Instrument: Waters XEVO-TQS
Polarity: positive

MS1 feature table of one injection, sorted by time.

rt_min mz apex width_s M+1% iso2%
7.95 223.902 3.5e6 8 - -
7.99 297.060 3.7e6 14 - -
7.99 296.804 3.7e6 18 - -
7.99 296.612 3.5e6 11 - -
7.99 148.312 3.3e6 11 - -
7.99 224.990 3.1e6 6 - -
7.99 172.570 3.1e6 14 - -
8.00 296.932 3.8e6 27 - -
8.00 229.662 3.2e6 8 - -
8.02 173.274 3.7e6 22 - -
8.02 194.908 3.5e6 24 - -
8.02 406.445 3.4e6 24 - -
8.02 173.530 3.3e6 9 - -
8.04 172.634 3.7e6 10 - -
8.04 296.996 3.7e6 18 - -
8.04 119.574 3.4e6 8 - -
8.05 273.122 3.3e6 4 - -
8.07 189.851 3.6e6 13 - -
8.07 289.059 3.5e6 9 - -
8.07 192.091 3.5e6 14 - -
8.07 130.070 3.5e6 7 - -
8.09 327.142 3.4e6 5 - -
8.09 172.826 3.4e6 14 - -
8.10 288.867 3.7e6 25 - -
8.10 272.802 3.6e6 16 - -
8.10 327.078 3.5e6 18 - -
8.10 406.509 3.4e6 5 - -
8.10 334.887 3.1e6 14 - -
8.12 195.164 3.6e6 27 - -
8.12 161.305 3.6e6 33 - -
8.12 398.892 3.5e6 22 - -
8.12 150.296 3.0e6 15 - -
8.14 173.594 3.6e6 16 - -
8.15 138.327 3.3e6 9 - -
8.17 283.043 2.9e6 13 - -
8.19 191.835 3.7e6 12 - -
8.19 195.036 3.7e6 10 - -
8.20 335.079 3.5e6 14 - -
8.20 256.481 3.2e6 11 - -
8.22 216.605 3.6e6 9 - -
8.22 91.283 3.5e6 4 - -
8.22 130.070 3.2e6 6 - -
8.24 139.991 3.2e6 15 - -
8.24 75.346 2.4e6 8 - -
8.25 256.353 3.8e6 8 - -
8.25 326.758 3.8e6 36 - -
8.25 334.695 3.6e6 8 - -
8.25 272.802 2.9e6 6 - -
8.25 272.866 2.8e6 5 - -
8.25 228.190 2.7e6 6 - -
8.25 102.932 2.7e6 15 - -
8.27 138.455 3.3e6 35 - -
8.27 387.819 3.2e6 9 - -
8.27 192.219 3.0e6 10 - -
8.29 174.042 3.7e6 12 - -
8.29 130.006 3.3e6 31 - -
8.29 130.134 2.6e6 11 - -
8.30 399.276 3.8e6 7 - -
8.34 102.868 2.9e6 10 - -
8.34 121.942 2.4e6 8 - -
8.35 194.844 3.1e6 18 - -
8.35 172.762 2.9e6 11 - -
8.35 161.817 2.5e6 6 - -
8.37 129.942 3.8e6 14 - -
8.37 288.547 3.7e6 51 - -
8.37 399.084 3.6e6 28 - -
8.37 129.814 3.4e6 14 - -
8.37 173.210 3.1e6 14 - -
8.37 120.406 3.0e6 29 - -
8.37 121.750 3.0e6 11 - -
8.37 207.005 3.0e6 8 - -
8.37 150.296 2.6e6 6 - -
8.37 129.878 2.3e6 7 - -
8.37 398.700 2.2e6 8 - -
8.39 189.723 3.5e6 42 - -
8.39 172.954 3.5e6 28 - -
8.39 195.100 3.4e6 31 - -
8.39 173.530 3.3e6 95 - -
8.39 206.813 2.9e6 38 - -
8.39 206.941 2.8e6 7 - -
8.40 279.330 3.6e6 36 - -
8.40 173.146 3.5e6 25 - -
8.40 256.737 3.4e6 68 - -
8.40 176.410 3.1e6 34 - -
8.40 134.935 2.9e6 15 - -
8.40 88.723 2.8e6 6 - -
8.42 194.716 3.5e6 24 - -
8.42 226.590 3.3e6 10 - -
8.42 191.387 3.1e6 85 - -
8.42 398.828 3.1e6 7 - -
8.42 191.515 2.9e6 14 - -
8.42 301.028 2.9e6 14 - -
8.42 195.036 2.7e6 14 - -
8.42 257.057 2.7e6 11 - -
8.42 132.823 2.6e6 11 - -
8.42 131.735 2.2e6 6 - -
8.44 149.464 3.7e6 13 - -
8.44 173.466 3.3e6 7 - -
8.45 287.651 3.2e6 11 - -
8.45 175.898 3.1e6 7 - -
